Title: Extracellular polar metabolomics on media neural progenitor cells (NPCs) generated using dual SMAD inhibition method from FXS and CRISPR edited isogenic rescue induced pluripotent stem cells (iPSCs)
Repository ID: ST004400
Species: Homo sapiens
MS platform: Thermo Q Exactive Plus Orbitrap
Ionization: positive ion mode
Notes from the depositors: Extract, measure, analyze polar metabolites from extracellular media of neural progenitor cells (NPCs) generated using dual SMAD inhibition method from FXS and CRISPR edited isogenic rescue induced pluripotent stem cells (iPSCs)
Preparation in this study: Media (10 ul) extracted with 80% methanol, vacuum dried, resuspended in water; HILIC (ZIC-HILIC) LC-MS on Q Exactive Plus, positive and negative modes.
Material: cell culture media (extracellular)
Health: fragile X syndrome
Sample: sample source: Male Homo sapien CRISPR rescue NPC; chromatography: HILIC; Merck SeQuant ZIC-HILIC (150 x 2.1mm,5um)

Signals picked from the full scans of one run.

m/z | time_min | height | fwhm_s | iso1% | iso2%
118.082 | 12.43 | 9.7e4 | 64 | - | -
239.160 | 12.43 | 7.1e4 | 35 | - | -
225.144 | 12.43 | 7.0e4 | 32 | - | -
136.076 | 12.43 | 5.6e4 | 38 | - | -
225.090 | 12.43 | 4.8e4 | 16 | - | -
148.144 | 12.43 | 4.6e4 | 38 | - | -
459.302 | 12.43 | 4.2e4 | 7 | - | -
131.129 | 12.43 | 4.0e4 | 13 | - | -
609.098 | 12.43 | 3.4e4 | 12 | - | -
234.077 | 12.46 | 4.3e5 | 25 | - | -
298.197 | 12.46 | 1.9e5 | 38 | - | -
209.149 | 12.46 | 1.6e5 | 178 | - | -
150.077 | 12.46 | 1.3e5 | 50 | - | -
147.106 | 12.46 | 1.3e5 | 9 | - | -
130.080 | 12.46 | 1.0e5 | 14 | - | -
358.217 | 12.46 | 7.9e4 | 27 | - | -
212.084 | 12.46 | 5.8e4 | 14 | - | -
97.040 | 12.46 | 5.5e4 | 61 | - | -
281.190 | 12.46 | 5.4e4 | 29 | - | -
231.069 | 12.46 | 4.4e4 | 12 | - | -
147.068 | 12.46 | 4.3e4 | 14 | - | -
88.080 | 12.46 | 4.1e4 | 10 | - | -
169.094 | 12.48 | 2.8e5 | 17 | - | -
250.051 | 12.48 | 2.7e5 | 26 | - | -
315.187 | 12.48 | 2.7e5 | 19 | - | -
147.107 | 12.48 | 1.3e5 | 19 | - | -
331.165 | 12.48 | 1.2e5 | 17 | - | -
156.138 | 12.48 | 6.0e4 | 146 | - | -
505.257 | 12.48 | 4.5e4 | 13 | - | -
338.171 | 12.48 | 4.2e4 | 14 | - | -
177.095 | 12.48 | 4.2e4 | 13 | - | -
413.164 | 12.51 | 1.6e5 | 16 | - | -
101.108 | 12.51 | 1.5e5 | 33 | - | -
277.061 | 12.51 | 1.0e5 | 16 | - | -
359.163 | 12.51 | 8.1e4 | 16 | - | -
293.218 | 12.51 | 7.5e4 | 17 | - | -
213.171 | 12.51 | 6.8e4 | 71 | - | -
435.145 | 12.51 | 6.8e4 | 12 | - | -
502.998 | 12.51 | 5.2e4 | 22 | - | -
195.134 | 12.51 | 5.0e4 | 39 | - | -
163.144 | 12.51 | 4.7e4 | 43 | - | -
133.101 | 12.51 | 4.4e4 | 33 | - | -
284.076 | 12.51 | 4.2e4 | 16 | - | -
116.126 | 12.51 | 4.2e4 | 26 | - | -
317.185 | 12.51 | 4.1e4 | 14 | - | -
113.060 | 12.51 | 4.1e4 | 29 | - | -
358.200 | 12.53 | 4.2e5 | 14 | 15 | -
191.077 | 12.53 | 4.1e5 | 23 | - | -
312.212 | 12.53 | 2.3e5 | 79 | - | -
112.076 | 12.53 | 1.6e5 | 29 | - | -
294.202 | 12.53 | 1.6e5 | 46 | - | -
173.128 | 12.53 | 1.1e5 | 63 | - | -
118.134 | 12.53 | 1.0e5 | 58 | - | -
212.106 | 12.53 | 8.0e4 | 35 | - | -
217.166 | 12.53 | 5.5e4 | 29 | - | -
306.217 | 12.53 | 5.2e4 | 20 | - | -
326.228 | 12.53 | 5.1e4 | 65 | - | -
127.050 | 12.53 | 5.1e4 | 66 | - | -
94.045 | 12.53 | 4.5e4 | 25 | - | -
235.080 | 12.53 | 3.9e4 | 12 | - | -
148.110 | 12.55 | 1.7e5 | 19 | - | -
179.154 | 12.55 | 1.6e5 | 45 | - | -
316.190 | 12.55 | 1.5e5 | 22 | - | -
481.016 | 12.55 | 9.6e4 | 33 | - | -
176.139 | 12.55 | 6.9e4 | 33 | - | -
269.190 | 12.55 | 5.7e4 | 33 | - | -
173.176 | 12.55 | 5.5e4 | 16 | - | -
228.119 | 12.55 | 5.3e4 | 17 | - | -
178.035 | 12.55 | 4.3e4 | 7 | - | -
337.169 | 12.58 | 2.0e5 | 19 | - | -
209.074 | 12.58 | 1.5e5 | 32 | - | -
285.069 | 12.58 | 1.3e5 | 22 | - | -
130.082 | 12.58 | 1.2e5 | 12 | - | -
250.176 | 12.58 | 1.1e5 | 25 | - | -
140.070 | 12.58 | 9.3e4 | 10 | - | -
385.028 | 12.58 | 8.4e4 | 26 | - | -
105.106 | 12.58 | 7.6e4 | 50 | - | -
103.123 | 12.58 | 7.4e4 | 58 | - | -
188.139 | 12.58 | 6.7e4 | 79 | - | -
208.165 | 12.58 | 6.5e4 | 52 | - | -
211.144 | 12.58 | 6.3e4 | 32 | - | -
280.186 | 12.60 | 4.4e5 | 27 | - | -
238.175 | 12.60 | 1.2e5 | 38 | - | -
82.066 | 12.60 | 1.2e5 | 25 | - | -
183.080 | 12.60 | 1.2e5 | 113 | - | -
225.123 | 12.60 | 6.2e4 | 36 | - | -
184.108 | 12.60 | 5.0e4 | 16 | - | -
150.091 | 12.60 | 4.8e4 | 51 | - | -
149.119 | 12.60 | 4.5e4 | 10 | - | -
192.170 | 12.60 | 4.5e4 | 14 | - | -
71.069 | 12.60 | 4.2e4 | 12 | - | -
213.094 | 12.60 | 4.2e4 | 9 | - | -
126.103 | 12.63 | 3.9e5 | 27 | - | -
210.108 | 12.63 | 2.7e5 | 25 | - | -
252.191 | 12.63 | 1.3e5 | 94 | - | -
192.106 | 12.63 | 9.5e4 | 19 | - | -
231.181 | 12.63 | 7.6e4 | 79 | - | -
267.112 | 12.63 | 7.5e4 | 26 | - | -
353.146 | 12.63 | 5.8e4 | 16 | - | -
439.275 | 12.63 | 5.4e4 | 16 | - | -
168.102 | 12.63 | 5.0e4 | 30 | - | -
132.093 | 12.63 | 4.8e4 | 14 | - | -
112.039 | 12.63 | 4.8e4 | 12 | - | -
161.071 | 12.63 | 4.4e4 | 23 | - | -
73.077 | 12.63 | 4.2e4 | 13 | - | -
102.013 | 12.63 | 4.1e4 | 17 | - | -
248.113 | 12.63 | 3.8e4 | 10 | - | -
363.046 | 12.65 | 2.9e5 | 30 | - | -
226.086 | 12.65 | 1.7e5 | 27 | - | -
255.154 | 12.65 | 1.1e5 | 32 | - | -
345.035 | 12.65 | 6.4e4 | 27 | - | -
304.186 | 12.65 | 6.2e4 | 58 | - | -
150.055 | 12.65 | 5.2e4 | 76 | - | -
267.058 | 12.65 | 5.0e4 | 14 | - | -
142.050 | 12.65 | 4.4e4 | 23 | - | -
383.217 | 12.67 | 6.5e4 | 10 | - | -
249.067 | 12.67 | 5.2e4 | 9 | - | -
268.089 | 12.67 | 3.5e4 | 17 | - | -
202.155 | 12.67 | 3.4e4 | 13 | - | -
225.052 | 12.70 | 3.7e4 | 13 | - | -
91.054 | 12.72 | 1.1e5 | 10 | - | -
128.954 | 12.72 | 7.7e4 | 22 | - | -
156.102 | 12.72 | 5.9e4 | 137 | - | -
137.107 | 12.72 | 5.1e4 | 29 | - | -
122.060 | 12.72 | 4.4e4 | 12 | - | -
201.160 | 12.72 | 4.1e4 | 19 | - | -
91.095 | 12.75 | 5.9e4 | 149 | - | -
87.056 | 12.75 | 5.5e4 | 38 | - | -
116.126 | 12.75 | 4.6e4 | 17 | - | -
143.048 | 12.75 | 4.4e4 | 30 | - | -
334.960 | 12.75 | 4.2e4 | 12 | - | -
172.169 | 12.75 | 4.1e4 | 33 | - | -
122.006 | 12.77 | 7.0e4 | 22 | - | -
202.107 | 12.77 | 5.0e4 | 26 | - | -
175.090 | 12.77 | 4.1e4 | 12 | - | -
128.107 | 12.77 | 3.7e4 | 10 | - | -
257.967 | 12.79 | 5.9e4 | 105 | - | -
351.937 | 12.79 | 5.7e4 | 26 | - | -
145.019 | 12.79 | 4.3e4 | 17 | - | -
317.934 | 12.79 | 4.0e4 | 14 | - | -
178.072 | 12.79 | 3.7e4 | 19 | - | -
346.982 | 12.79 | 3.5e4 | 10 | - | -
279.101 | 12.79 | 3.2e4 | 7 | - | -
335.944 | 12.82 | 6.3e4 | 20 | - | -
240.142 | 12.82 | 4.3e4 | 12 | - | -
192.102 | 12.84 | 2.2e5 | 27 | - | -
132.149 | 12.84 | 1.7e5 | 162 | - | -
237.196 | 12.84 | 3.3e4 | 14 | - | -
164.118 | 12.87 | 4.7e4 | 20 | - | -
148.144 | 12.87 | 4.6e4 | 22 | - | -
83.086 | 12.87 | 4.5e4 | 29 | - | -
269.211 | 12.87 | 4.3e4 | 30 | - | -
157.108 | 12.89 | 1.9e5 | 9 | - | -
147.168 | 12.89 | 4.4e4 | 9 | - | -
188.129 | 12.89 | 4.3e4 | 7 | - | -
175.109 | 12.91 | 4.2e5 | 27 | - | -
175.107 | 12.91 | 3.1e5 | 22 | - | -
175.131 | 12.91 | 2.0e5 | 27 | - | -
147.068 | 12.91 | 6.1e4 | 17 | - | -
147.149 | 12.91 | 3.6e4 | 10 | - | -
163.086 | 12.94 | 4.6e4 | 9 | - | -
133.079 | 12.94 | 4.6e4 | 13 | - | -
140.997 | 12.94 | 4.4e4 | 16 | - | -
71.061 | 12.94 | 4.0e4 | 20 | - | -
112.040 | 12.94 | 4.0e4 | 14 | - | -
91.054 | 12.96 | 1.3e5 | 14 | - | -
160.181 | 12.96 | 1.1e5 | 166 | - | -
112.112 | 12.96 | 1.0e5 | 192 | - | -
393.181 | 12.96 | 9.2e4 | 22 | - | -
213.074 | 12.96 | 8.8e4 | 27 | - | -
203.223 | 12.96 | 7.4e4 | 62 | - | -
103.087 | 12.96 | 5.4e4 | 35 | - | -
173.176 | 12.96 | 5.0e4 | 20 | - | -
177.123 | 12.99 | 4.4e5 | 24 | - | -
175.103 | 12.99 | 1.5e5 | 24 | - | -
253.096 | 12.99 | 1.3e5 | 32 | - | -
159.096 | 12.99 | 1.0e5 | 23 | - | -
142.134 | 12.99 | 6.0e4 | 10 | - | -
126.066 | 12.99 | 5.6e4 | 188 | - | -
113.110 | 12.99 | 5.0e4 | 16 | - | -
150.112 | 12.99 | 4.9e4 | 30 | - | -
105.074 | 12.99 | 4.9e4 | 7 | - | -
164.107 | 12.99 | 4.8e4 | 20 | - | -
175.194 | 13.01 | 1.4e5 | 23 | - | -
222.181 | 13.01 | 1.1e5 | 181 | - | -
240.112 | 13.01 | 7.0e4 | 24 | - | -
569.135 | 13.01 | 5.0e4 | 19 | - | -
87.079 | 13.01 | 4.7e4 | 10 | - | -
172.113 | 13.01 | 4.6e4 | 9 | - | -
127.050 | 13.01 | 4.3e4 | 9 | - | -
371.199 | 13.03 | 2.2e5 | 17 | - | -
247.176 | 13.03 | 1.6e5 | 29 | - | -
565.164 | 13.03 | 1.0e5 | 20 | - | -
561.289 | 13.03 | 4.8e4 | 11 | - | -
313.075 | 13.06 | 1.3e5 | 22 | - | -
387.177 | 13.06 | 7.4e4 | 13 | - | -
388.201 | 13.06 | 7.2e4 | 14 | - | -
74.024 | 13.06 | 4.9e4 | 10 | - | -
179.081 | 13.06 | 3.9e4 | 36 | - | -
238.114 | 13.08 | 3.9e5 | 27 | - | -
391.052 | 13.08 | 2.7e5 | 30 | - | -
126.102 | 13.08 | 2.4e5 | 9 | - | -
387.210 | 13.08 | 2.0e5 | 22 | - | -
237.081 | 13.08 | 1.1e5 | 27 | - | -
235.098 | 13.08 | 9.0e4 | 22 | - | -
198.104 | 13.08 | 8.6e4 | 16 | - | -
240.180 | 13.08 | 7.9e4 | 10 | - | -
168.138 | 13.08 | 6.8e4 | 36 | - | -
174.001 | 13.08 | 5.3e4 | 40 | - | -
213.094 | 13.08 | 4.7e4 | 32 | - | -
254.092 | 13.11 | 2.1e5 | 24 | - | -
179.090 | 13.11 | 2.0e5 | 24 | - | -
175.046 | 13.11 | 1.3e5 | 23 | - | -
509.023 | 13.11 | 1.1e5 | 23 | - | -
368.196 | 13.11 | 6.4e4 | 13 | - | -
164.070 | 13.11 | 5.1e4 | 81 | - | -
94.045 | 13.11 | 5.0e4 | 9 | - | -
208.133 | 13.11 | 4.7e4 | 11 | - | -
109.101 | 13.11 | 4.7e4 | 17 | - | -
131.129 | 13.13 | 4.0e5 | 14 | - | -
157.108 | 13.13 | 4.0e5 | 24 | - | -
175.143 | 13.13 | 2.7e5 | 10 | - | -
191.186 | 13.13 | 2.3e5 | 74 | - | -
292.197 | 13.13 | 2.0e5 | 24 | - | -
239.149 | 13.13 | 1.4e5 | 52 | - | -
393.194 | 13.13 | 1.2e5 | 19 | - | -
175.191 | 13.13 | 1.1e5 | 23 | - | -
105.045 | 13.13 | 7.5e4 | 48 | - | -
171.076 | 13.13 | 6.7e4 | 85 | - | -
277.061 | 13.13 | 6.2e4 | 14 | - | -
195.161 | 13.13 | 5.2e4 | 22 | - | -
215.102 | 13.13 | 5.0e4 | 49 | - | -
134.118 | 13.13 | 5.0e4 | 24 | - | -
175.137 | 13.15 | 8.2e4 | 16 | - | -
118.082 | 13.15 | 8.2e4 | 59 | - | -
182.092 | 13.15 | 6.1e4 | 139 | - | -
152.082 | 13.15 | 5.7e4 | 13 | - | -
148.087 | 13.15 | 5.1e4 | 9 | - | -
115.106 | 13.15 | 4.8e4 | 19 | - | -
272.185 | 13.15 | 4.1e4 | 33 | - | -
160.116 | 13.15 | 3.7e4 | 12 | - | -
219.083 | 13.18 | 2.6e5 | 29 | - | -
292.186 | 13.18 | 2.3e5 | 68 | - | -
251.160 | 13.18 | 1.0e5 | 156 | - | -
248.196 | 13.18 | 7.8e4 | 33 | - | -
149.060 | 13.18 | 3.6e4 | 16 | - | -
185.128 | 13.20 | 6.4e4 | 134 | - | -
194.092 | 13.20 | 5.3e4 | 37 | - | -
147.168 | 13.20 | 5.0e4 | 26 | - | -
198.080 | 13.20 | 4.6e4 | 14 | - | -
174.160 | 13.23 | 1.1e5 | 68 | - | -
128.082 | 13.23 | 8.9e4 | 39 | - | -
239.116 | 13.23 | 5.7e4 | 12 | - | -
128.143 | 13.23 | 5.5e4 | 72 | - | -
237.163 | 13.23 | 5.3e4 | 38 | - | -
87.044 | 13.23 | 5.2e4 | 13 | - | -
192.138 | 13.23 | 4.9e4 | 9 | - | -
123.051 | 13.23 | 4.1e4 | 12 | - | -
175.095 | 13.25 | 1.4e5 | 36 | - | -
87.056 | 13.25 | 4.9e4 | 46 | - | -
115.050 | 13.25 | 4.8e4 | 51 | - | -
186.076 | 13.25 | 4.5e4 | 17 | - | -
178.035 | 13.25 | 3.7e4 | 7 | - | -
147.084 | 13.27 | 4.4e4 | 26 | - | -
209.128 | 13.27 | 4.0e4 | 6 | - | -
154.108 | 13.30 | 2.9e5 | 20 | - | -
126.102 | 13.30 | 2.4e5 | 7 | - | -
91.055 | 13.30 | 1.1e5 | 23 | - | -
73.077 | 13.30 | 7.5e4 | 23 | - | -
221.139 | 13.30 | 6.4e4 | 22 | - | -
162.102 | 13.30 | 4.8e4 | 19 | - | -
231.181 | 13.30 | 4.7e4 | 43 | - | -
209.139 | 13.30 | 4.7e4 | 32 | - | -
200.092 | 13.30 | 4.4e4 | 68 | - | -
208.165 | 13.32 | 5.4e4 | 20 | - | -
206.067 | 13.32 | 5.0e4 | 20 | - | -
365.206 | 13.32 | 4.7e4 | 46 | - | -
326.228 | 13.32 | 3.9e4 | 10 | - | -
268.089 | 13.35 | 4.3e4 | 14 | - | -
255.154 | 13.37 | 4.4e4 | 13 | - | -
180.044 | 13.39 | 5.8e4 | 124 | - | -
142.134 | 13.39 | 5.6e4 | 64 | - | -
117.066 | 13.39 | 4.3e4 | 17 | - | -
71.069 | 13.42 | 4.9e4 | 33 | - | -
131.089 | 13.42 | 4.7e4 | 7 | - | -
145.108 | 13.42 | 3.8e4 | 12 | - | -
128.107 | 13.44 | 4.9e4 | 23 | - | -
192.138 | 13.47 | 5.0e4 | 65 | - | -
400.243 | 13.47 | 3.3e4 | 14 | - | -
103.123 | 13.49 | 4.5e4 | 26 | - | -
177.095 | 13.49 | 4.1e4 | 19 | - | -
91.054 | 13.51 | 1.0e5 | 13 | - | -
88.073 | 13.51 | 8.7e4 | 13 | - | -
180.138 | 13.51 | 5.7e4 | 33 | - | -
208.133 | 13.51 | 4.4e4 | 12 | - | -
124.112 | 13.51 | 3.8e4 | 14 | - | -
188.129 | 13.51 | 3.7e4 | 16 | - | -
197.008 | 13.54 | 5.5e4 | 133 | - | -
324.216 | 13.54 | 5.5e4 | 30 | - | -
74.099 | 13.54 | 5.5e4 | 16 | - | -
179.081 | 13.54 | 4.6e4 | 61 | - | -
149.096 | 13.54 | 3.9e4 | 10 | - | -
94.045 | 13.54 | 3.9e4 | 27 | - | -
75.094 | 13.54 | 3.8e4 | 19 | - | -
192.170 | 13.54 | 3.4e4 | 12 | - | -
206.140 | 13.56 | 6.9e4 | 17 | - | -
117.139 | 13.56 | 3.3e4 | 12 | - | -
174.076 | 13.59 | 3.4e4 | 10 | - | -
118.083 | 13.61 | 7.1e4 | 16 | - | -
122.077 | 13.61 | 4.3e4 | 42 | - | -
123.051 | 13.63 | 4.7e4 | 23 | - | -
191.081 | 13.63 | 3.8e4 | 13 | - | -
149.082 | 13.63 | 3.3e4 | 17 | - | -
172.169 | 13.66 | 4.4e4 | 14 | - | -
116.118 | 13.66 | 4.0e4 | 39 | - | -
163.144 | 13.66 | 3.8e4 | 23 | - | -
91.054 | 13.68 | 8.4e4 | 13 | - | -
147.149 | 13.68 | 3.7e4 | 12 | - | -
240.142 | 13.71 | 4.0e4 | 49 | - | -
174.112 | 13.71 | 3.8e4 | 13 | - | -
161.071 | 13.71 | 3.5e4 | 17 | - | -
147.168 | 13.71 | 3.1e4 | 16 | - | -
181.031 | 13.73 | 5.9e4 | 98 | - | -
122.086 | 13.73 | 4.2e4 | 12 | - | -
126.128 | 13.73 | 4.0e4 | 20 | - | -
150.026 | 13.73 | 3.9e4 | 12 | - | -
198.079 | 13.76 | 7.6e4 | 56 | - | -
87.044 | 13.76 | 4.4e4 | 25 | - | -
117.066 | 13.76 | 3.8e4 | 16 | - | -
188.139 | 13.78 | 5.4e4 | 17 | - | -
152.082 | 13.78 | 4.8e4 | 81 | - | -
158.117 | 13.78 | 4.0e4 | 27 | - | -
137.984 | 13.80 | 4.7e4 | 111 | - | -
122.096 | 13.80 | 4.2e4 | 40 | - | -
210.133 | 13.80 | 3.5e4 | 26 | - | -
96.958 | 13.83 | 4.6e4 | 56 | - | -
184.097 | 13.83 | 4.0e4 | 6 | - | -
103.087 | 13.85 | 5.3e4 | 48 | - | -
207.017 | 13.85 | 3.9e4 | 12 | - | -
162.102 | 13.85 | 3.4e4 | 10 | - | -
195.087 | 13.85 | 3.3e4 | 12 | - | -
103.123 | 13.88 | 3.4e4 | 26 | - | -
316.950 | 13.88 | 3.0e4 | 14 | - | -
128.953 | 13.90 | 1.2e5 | 98 | - | -
278.994 | 13.90 | 4.4e4 | 40 | - | -
215.157 | 13.90 | 4.2e4 | 140 | - | -
216.086 | 13.90 | 3.4e4 | 17 | - | -
206.140 | 13.92 | 4.3e4 | 12 | - | -
81.070 | 13.92 | 3.3e4 | 23 | - | -
126.103 | 13.95 | 3.2e5 | 45 | - | -
148.108 | 13.95 | 4.8e4 | 53 | - | -
146.137 | 13.95 | 4.6e4 | 9 | - | -
83.086 | 13.95 | 4.5e4 | 20 | - | -
124.112 | 13.95 | 4.4e4 | 19 | - | -
75.094 | 13.95 | 4.4e4 | 13 | - | -
279.101 | 13.95 | 4.1e4 | 27 | - | -
312.944 | 13.95 | 3.3e4 | 7 | - | -
154.122 | 13.95 | 3.3e4 | 16 | - | -
91.054 | 13.97 | 9.5e4 | 16 | - | -
105.106 | 13.97 | 7.5e4 | 29 | - | -
164.128 | 13.97 | 3.6e4 | 13 | - | -
118.082 | 14.00 | 7.8e4 | 32 | - | -
197.128 | 14.00 | 4.8e4 | 81 | - | -
117.139 | 14.00 | 4.1e4 | 19 | - | -
221.074 | 14.00 | 3.6e4 | 12 | - | -
128.107 | 14.02 | 4.4e4 | 25 | - | -
116.118 | 14.02 | 4.0e4 | 25 | - | -
88.080 | 14.02 | 4.0e4 | 19 | - | -
208.133 | 14.02 | 3.6e4 | 10 | - | -
150.077 | 14.04 | 1.5e5 | 95 | - | -
268.119 | 14.04 | 5.0e4 | 49 | - | -
155.982 | 14.04 | 4.7e4 | 103 | - | -
191.081 | 14.04 | 4.4e4 | 33 | - | -
145.049 | 14.07 | 5.2e4 | 12 | - | -
100.040 | 14.07 | 3.8e4 | 20 | - | -
272.185 | 14.09 | 4.2e4 | 35 | - | -
475.884 | 14.12 | 4.3e4 | 20 | - | -
375.997 | 14.12 | 3.8e4 | 36 | - | -
178.035 | 14.12 | 3.5e4 | 32 | - | -
471.912 | 14.12 | 3.3e4 | 13 | - | -
172.169 | 14.14 | 5.4e4 | 111 | - | -
123.060 | 14.14 | 5.2e4 | 10 | - | -
250.176 | 14.14 | 4.3e4 | 41 | - | -
200.092 | 14.14 | 3.8e4 | 10 | - | -
177.095 | 14.17 | 4.1e4 | 38 | - | -
163.144 | 14.17 | 3.7e4 | 10 | - | -
248.112 | 14.17 | 3.7e4 | 19 | - | -
248.196 | 14.17 | 3.6e4 | 10 | - | -
209.092 | 14.19 | 4.0e4 | 19 | - | -
162.102 | 14.19 | 3.8e4 | 25 | - | -
212.105 | 14.21 | 4.2e4 | 13 | - | -
91.054 | 14.24 | 9.3e4 | 17 | - | -
115.050 | 14.24 | 3.8e4 | 20 | - | -
140.997 | 14.24 | 3.5e4 | 13 | - | -
90.080 | 14.24 | 3.2e4 | 19 | - | -
206.025 | 14.26 | 1.5e5 | 7 | - | -
277.061 | 14.26 | 6.1e4 | 106 | - | -
237.163 | 14.29 | 5.2e4 | 39 | - | -
365.206 | 14.29 | 4.7e4 | 20 | - | -
179.118 | 14.29 | 4.5e4 | 26 | - | -
